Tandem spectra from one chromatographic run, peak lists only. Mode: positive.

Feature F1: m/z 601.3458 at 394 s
[143.997;82,149.004;86,169.013;79,209.018;106,219.973;106,262.919;89,273.776;68,312.990;116,319.100;77,322.397;70,323.120;108,323.156;999,324.164;161,325.169;86,326.048;92,335.148;166,353.168;74,354.157;58,371.196;56,391.057;87,395.113;82,433.155;56,437.094;60,475.001;68,483.177;94,515.092;80,531.059;72,599.330;58]

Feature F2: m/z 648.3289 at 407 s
[83.091;224,121.102;134,151.152;127,198.052;127,206.200;109,227.013;113,261.272;123,272.295;123,278.875;120,279.290;113,287.138;106,287.782;120,294.836;162,295.078;106,296.035;109,315.185;146,319.076;106,335.030;155,353.304;999,354.309;187,357.432;136,371.173;268,439.134;118,460.155;113,475.218;123,480.978;132,513.218;155,538.402;109]

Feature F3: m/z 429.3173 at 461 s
[108.055;72,130.158;68,164.924;75,176.903;68,264.909;49,278.065;63,280.957;56,282.154;79,288.130;62,299.263;51,302.161;62,307.005;56,312.298;92,315.210;89,324.324;132,327.069;72,345.242;69,348.234;68,371.158;70,373.249;41,392.663;44,394.375;59,424.097;83,429.318;999]

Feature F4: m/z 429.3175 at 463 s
[72.903;29,77.972;33,93.072;33,98.922;33,111.042;37,191.128;49,209.096;31,213.107;28,216.923;28,229.157;39,236.124;38,299.256;42,301.116;30,302.832;29,311.038;39,311.290;36,314.219;27,324.342;31,327.079;47,339.319;37,341.317;34,372.186;35,373.241;39,383.854;30,385.285;35,386.171;30,418.100;35,429.316;999]

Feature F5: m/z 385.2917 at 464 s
[46.916;35,76.898;40,85.104;43,115.896;43,137.067;26,163.121;40,164.926;37,167.083;31,175.010;45,176.985;48,188.111;37,202.882;28,208.234;43,219.081;34,233.034;39,251.053;41,267.273;32,276.268;27,289.170;34,320.811;33,323.208;43,324.325;284,325.330;96,325.367;53,326.333;52,329.197;34,370.267;30,385.291;999]

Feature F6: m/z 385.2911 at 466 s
[95.090;68,100.849;72,131.089;46,134.996;47,149.094;45,156.174;47,164.926;47,181.943;29,254.998;42,259.084;36,262.255;67,310.333;37,315.767;37,324.324;272,324.366;52,325.332;53,326.329;60,327.068;42,327.172;30,327.381;46,338.923;51,383.440;30,385.292;999]

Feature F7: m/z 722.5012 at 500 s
[157.122;121,165.931;127,176.066;152,184.097;125,275.159;134,294.791;114,368.826;110,391.309;118,467.209;98,471.416;143,479.470;136,496.260;107,534.340;98,549.403;130,551.319;293,579.538;127,591.525;98,607.367;114,607.405;116,608.397;168,621.059;101,626.520;98,661.375;165,663.449;123,664.451;130,685.431;999,686.430;232,719.452;98]

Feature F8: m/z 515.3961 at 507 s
[112.025;347,149.017;284,173.059;268,177.086;705,207.071;247,230.175;268,231.143;988,233.180;331,241.247;394,249.107;279,283.258;405,314.283;258,322.248;263,322.773;405,324.285;247,329.122;373,331.217;463,347.249;294,350.256;999,350.757;957,351.259;352,359.250;347,363.169;284,387.247;363,398.230;321,406.256;252,429.181;300,513.304;258]

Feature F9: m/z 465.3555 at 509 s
[84.082;95,86.093;125,132.102;125,134.999;118,145.068;92,153.092;125,183.153;83,186.944;73,242.949;55,243.138;50,253.054;81,285.122;77,291.226;103,311.284;83,328.317;90,338.226;118,348.250;86,353.228;70,354.241;64,369.358;48,402.247;72,406.890;81,419.082;66,447.288;68,462.265;61,463.283;75,463.347;99,465.355;999]

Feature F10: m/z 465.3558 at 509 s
[102.093;166,123.123;209,133.119;107,134.095;122,141.074;138,158.864;82,167.012;111,184.953;122,190.124;127,200.103;120,259.114;115,267.176;115,301.727;87,302.066;149,311.007;51,313.195;122,340.155;100,353.219;51,353.242;164,354.238;98,355.237;64,368.350;89,389.316;107,453.214;100,461.201;62,463.462;71,465.352;999]

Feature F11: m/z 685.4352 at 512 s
[176.066;24,184.889;19,190.900;18,205.056;17,239.229;19,265.255;17,267.842;17,314.166;21,353.266;484,354.268;90,355.202;19,355.268;19,369.907;17,425.264;19,450.293;17,584.430;19,609.395;31,634.387;20,640.324;21,654.843;18,665.466;21,673.842;23,681.436;23,682.424;31,683.038;18,683.116;17,683.431;27,685.434;999]

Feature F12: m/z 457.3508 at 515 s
[80.949;65,99.077;62,145.099;47,167.071;57,175.150;40,177.052;43,184.887;29,243.864;28,251.066;57,252.157;39,277.219;51,292.806;54,317.212;29,338.065;42,339.302;51,341.198;35,343.684;46,357.087;47,389.159;33,415.367;50,440.199;25,442.040;27,443.986;72,454.447;50,455.359;46,457.351;999]

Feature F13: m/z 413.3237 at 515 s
[97.065;91,98.931;42,102.057;81,139.884;75,153.056;87,163.104;74,172.062;75,184.887;59,253.210;80,282.273;67,310.692;75,311.376;46,326.732;46,327.078;129,339.273;41,352.359;72,353.034;34,375.327;51,377.294;72,383.688;51,386.349;59,393.312;46,413.326;999]

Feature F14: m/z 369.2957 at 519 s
[88.078;150,95.091;157,107.049;202,109.099;143,124.084;143,132.083;82,134.095;129,155.162;75,173.022;143,180.074;89,183.189;103,194.118;115,210.988;82,222.003;176,225.900;92,231.090;150,240.229;85,244.012;146,255.256;103,275.268;136,298.077;172,304.349;143,306.124;103,324.326;999,325.328;348,349.318;80,354.154;85,369.298;581]

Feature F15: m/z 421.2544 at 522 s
[89.056;128,95.108;110,97.065;180,105.069;125,123.114;119,125.061;137,127.069;123,135.040;157,136.047;144,153.053;445,156.983;141,171.064;110,171.139;999,172.142;287,195.125;116,211.084;98,213.006;141,229.012;114,230.058;123,239.112;141,242.939;110,291.192;105,311.136;107,327.925;121,374.213;114,385.269;100,418.344;135,421.255;230]

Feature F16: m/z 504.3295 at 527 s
[58.085;102,124.127;91,163.111;98,184.881;112,190.126;297,208.134;200,209.138;101,213.073;98,216.145;104,218.120;223,232.134;99,236.130;215,249.106;144,252.877;93,258.040;93,276.123;98,332.184;288,333.190;142,390.192;129,392.207;180,423.304;101,442.295;135,444.308;510,444.407;96,445.311;235,501.816;93,502.313;115,504.328;999]

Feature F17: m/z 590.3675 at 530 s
[107.968;110,121.067;123,135.082;121,147.084;110,165.123;114,197.155;123,216.136;188,217.143;281,233.122;106,234.122;114,248.113;126,249.101;110,261.134;124,262.145;191,270.988;137,278.144;106,280.151;229,291.224;121,321.125;128,331.170;119,376.186;112,414.255;112,475.171;117,529.330;130,530.343;418,588.346;142,588.414;123,590.366;999]

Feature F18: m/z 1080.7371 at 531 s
[87.046;81,115.076;83,203.128;139,256.108;76,259.876;80,348.896;80,407.314;70,411.312;76,415.309;87,416.273;142,418.294;999,419.295;311,420.297;145,421.249;74,421.303;72,446.984;70,448.284;74,603.399;116,631.403;70,657.370;87,685.433;481,686.446;145,687.438;98,689.998;77,737.039;81,1021.382;76,1048.588;72,1078.740;90]

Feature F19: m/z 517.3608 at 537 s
[119.107;183,139.078;189,149.058;157,163.109;135,168.151;135,184.894;159,205.119;157,206.131;159,219.181;308,221.086;133,221.125;175,237.107;210,250.141;151,279.154;133,294.209;135,303.167;244,304.152;337,305.180;159,321.177;175,331.238;133,376.224;162,405.244;332,405.286;183,480.978;138,515.350;149,515.392;446,515.780;135,517.354;999]

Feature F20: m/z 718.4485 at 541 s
[118.837;102,161.129;97,244.158;103,270.156;112,271.141;103,289.247;97,304.086;103,352.185;97,353.268;112,355.131;112,439.199;242,486.284;140,495.269;335,546.301;310,547.308;132,551.329;277,577.414;97,579.561;102,606.333;107,607.389;290,608.399;185,655.417;122,658.427;227,663.455;277,664.468;123,716.038;107,716.443;150,718.446;999]

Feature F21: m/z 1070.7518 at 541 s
[108.042;71,150.085;86,194.117;79,206.153;184,220.167;80,221.174;405,222.176;140,236.159;193,249.170;223,250.175;277,252.203;71,266.170;232,267.315;89,294.167;133,295.167;105,323.261;70,337.409;70,362.302;394,405.333;170,406.323;134,407.284;105,408.308;313,409.304;131,411.307;380,569.270;73,685.435;999,686.436;525,687.438;122]

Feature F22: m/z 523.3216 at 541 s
[108.044;73,140.076;70,150.091;110,157.065;68,165.128;88,175.033;78,177.114;73,190.124;126,192.132;85,220.099;82,238.138;95,248.091;76,264.126;74,274.263;98,287.151;65,311.290;81,331.089;74,347.259;82,355.262;92,381.326;81,396.283;76,411.206;121,412.206;73,443.200;82,467.183;82,501.325;113,521.314;254,523.323;999]

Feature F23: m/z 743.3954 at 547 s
[80.949;160,162.047;142,216.932;173,221.140;139,242.853;129,270.952;139,341.267;124,367.000;121,367.290;142,406.328;142,410.172;144,528.330;139,534.333;118,553.334;121,568.338;118,661.858;129,662.400;124,666.433;139,680.459;129,685.436;999,686.433;592,687.441;348,690.045;129,724.769;165,739.540;131,740.492;190,741.495;165,743.394;250]

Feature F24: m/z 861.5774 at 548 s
[123.037;162,132.100;122,173.113;124,185.081;145,197.110;126,198.086;135,199.129;999,200.135;378,201.076;113,224.162;102,244.842;115,254.834;94,337.198;143,342.074;105,375.064;100,388.197;111,534.860;143,540.045;124,607.412;137,685.435;521,686.436;263,690.117;102,694.448;111,702.396;128,717.322;100,756.343;120,757.322;94,794.565;90]

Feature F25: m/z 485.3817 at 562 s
[97.102;104,140.065;108,150.094;101,174.855;56,176.066;88,184.886;146,191.186;86,199.033;95,199.134;115,205.137;42,217.064;53,227.190;104,244.868;56,265.162;86,327.199;72,330.212;81,348.807;55,364.704;85,371.155;92,404.427;62,479.114;48,482.379;78,483.336;69,485.380;999]

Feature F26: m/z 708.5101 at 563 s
[117.091;208,193.128;114,267.166;103,281.070;126,332.151;135,356.088;121,365.178;114,383.142;101,391.039;101,453.294;103,495.264;509,496.273;303,537.360;112,551.330;461,552.337;320,600.232;103,607.388;999,608.399;208,609.399;114,647.205;119,663.454;537,663.566;99,664.451;506,665.459;172,687.479;157,705.431;231,705.507;233,706.431;157]

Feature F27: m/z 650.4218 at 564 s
[115.082;151,117.091;153,124.080;170,176.071;153,201.078;201,207.137;163,208.114;139,243.104;151,284.147;228,285.146;156,287.840;172,294.191;177,326.160;141,326.232;141,340.176;149,389.260;139,396.269;426,398.246;168,431.350;139,434.287;218,456.294;149,457.289;185,568.414;228,590.402;999,591.404;139,592.409;450,647.434;379,650.416;369]

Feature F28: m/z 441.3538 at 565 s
[103.037;75,116.050;96,123.081;65,141.068;113,175.138;72,184.886;60,199.133;69,223.201;75,240.238;79,263.042;120,299.262;85,310.312;71,315.153;68,318.355;60,328.183;79,344.000;91,352.696;102,353.182;105,353.313;80,357.143;148,403.199;66,405.374;69,428.336;72,438.401;71,438.504;63,439.325;102,439.500;94,441.353;999]

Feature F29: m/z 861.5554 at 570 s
[104.863;102,117.095;101,142.817;95,197.116;179,199.061;94,199.129;999,201.075;165,386.695;95,415.179;347,416.262;108,471.237;393,472.243;213,527.302;361,529.326;305,563.061;90,565.513;92,581.239;252,583.230;98,583.371;115,584.359;97,619.295;137,620.286;135,637.306;265,676.352;108,685.432;323,686.449;191,694.366;112,731.401;127]

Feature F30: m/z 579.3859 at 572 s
[89.061;109,107.970;116,109.066;130,117.093;138,128.952;96,175.136;111,183.136;102,233.165;96,253.129;129,277.161;109,279.117;129,298.122;100,335.911;105,337.958;100,340.139;109,370.229;103,371.158;111,404.894;129,415.236;112,435.405;109,445.229;100,467.255;163,519.379;107,559.364;136,576.405;172,577.373;431,577.428;169,579.384;999]

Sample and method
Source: Pseudomonas aeruginosa
Instrument: maXis
Preparation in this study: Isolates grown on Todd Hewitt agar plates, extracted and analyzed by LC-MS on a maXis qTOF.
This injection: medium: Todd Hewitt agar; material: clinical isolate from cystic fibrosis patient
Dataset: CF Strains Todd Hewitt Agar
Keywords: Cystic fibrosis, bacterial isolates
